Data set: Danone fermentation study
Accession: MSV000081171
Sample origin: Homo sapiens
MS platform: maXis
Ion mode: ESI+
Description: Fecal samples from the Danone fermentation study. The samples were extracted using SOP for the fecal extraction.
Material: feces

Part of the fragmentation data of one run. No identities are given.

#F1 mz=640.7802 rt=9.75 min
M/Z = 638.430 638.093 638.765 637.436 380.246 637.187 247.830 409.272 467.309 438.286 639.096 447.289 267.175 81.031
I = 1000 758 504 409 348 340 334 312 309 270 264 210 207 203

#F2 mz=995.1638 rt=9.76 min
M/Z = 960.668 961.169 961.668 962.167 226.953 962.663 959.646 995.176 158.964 960.148 960.531 362.927 216.920 960.812
I = 1000 861 568 293 110 71 55 50 42 40 34 33 32 31

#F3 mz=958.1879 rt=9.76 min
M/Z = 958.191 679.454 621.421 447.294 853.589 795.549 563.378 737.493 226.949 505.335 911.627 955.612 175.134 936.620
I = 1000 454 391 348 346 323 317 274 268 237 215 211 203 200

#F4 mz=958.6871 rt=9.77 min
M/Z = 958.688 737.504 679.462 795.547 563.372 853.577 313.196 957.167 505.330 621.411 99.079 622.422 447.294 936.634
I = 1000 351 299 291 244 225 208 208 185 177 170 166 164 162

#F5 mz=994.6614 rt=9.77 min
M/Z = 961.167 960.665 961.668 962.175 962.670 226.952 960.142 959.646 994.661 961.076 963.178 216.917 990.177
I = 1000 883 526 227 120 82 79 62 52 43 40 36 35

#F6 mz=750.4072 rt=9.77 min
M/Z = 709.381 710.384 711.383 693.345 712.381 331.143 694.353 695.345 748.483 255.211 655.315 653.313 226.950 747.491
I = 1000 516 496 233 190 71 66 64 59 52 49 48 43 42

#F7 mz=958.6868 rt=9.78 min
M/Z = 958.691 226.950 621.415 737.492 505.332 936.630 679.461 795.550 853.588 911.634 389.252 957.170 854.582 793.519
I = 1000 214 203 183 162 155 145 130 124 124 121 117 113 96

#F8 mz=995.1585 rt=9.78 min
M/Z = 961.168 960.665 961.668 962.170 962.667 960.137 226.953 959.629 995.166 337.099 960.578 961.252 963.165
I = 1000 776 481 230 98 90 80 71 52 46 46 36 33

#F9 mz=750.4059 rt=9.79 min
M/Z = 709.378 711.383 710.384 693.349 712.376 226.948 219.094 747.519 694.357 158.962 695.353 653.322 748.596 748.488
I = 1000 561 513 202 196 104 86 64 60 57 52 51 49 48

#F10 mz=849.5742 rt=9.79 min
M/Z = 849.574 226.950 847.090 847.607 826.566 845.064 200.953 847.670 158.964 99.079 847.565 157.121 313.010 649.112
I = 1000 174 138 60 59 56 55 50 49 48 44 44 41 40

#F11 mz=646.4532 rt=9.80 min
M/Z = 247.829 505.335 389.249 646.452 621.416 117.090 186.123 267.176 563.376 215.145 325.221 447.291 273.183 99.079
I = 1000 771 726 633 630 601 544 532 437 436 424 418 411 399

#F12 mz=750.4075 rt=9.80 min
M/Z = 709.382 710.383 711.380 712.378 693.349 747.507 694.357 694.579 748.491 709.726 695.344 447.906 653.317 430.909
I = 1000 493 396 218 161 112 61 58 58 56 54 51 47 46
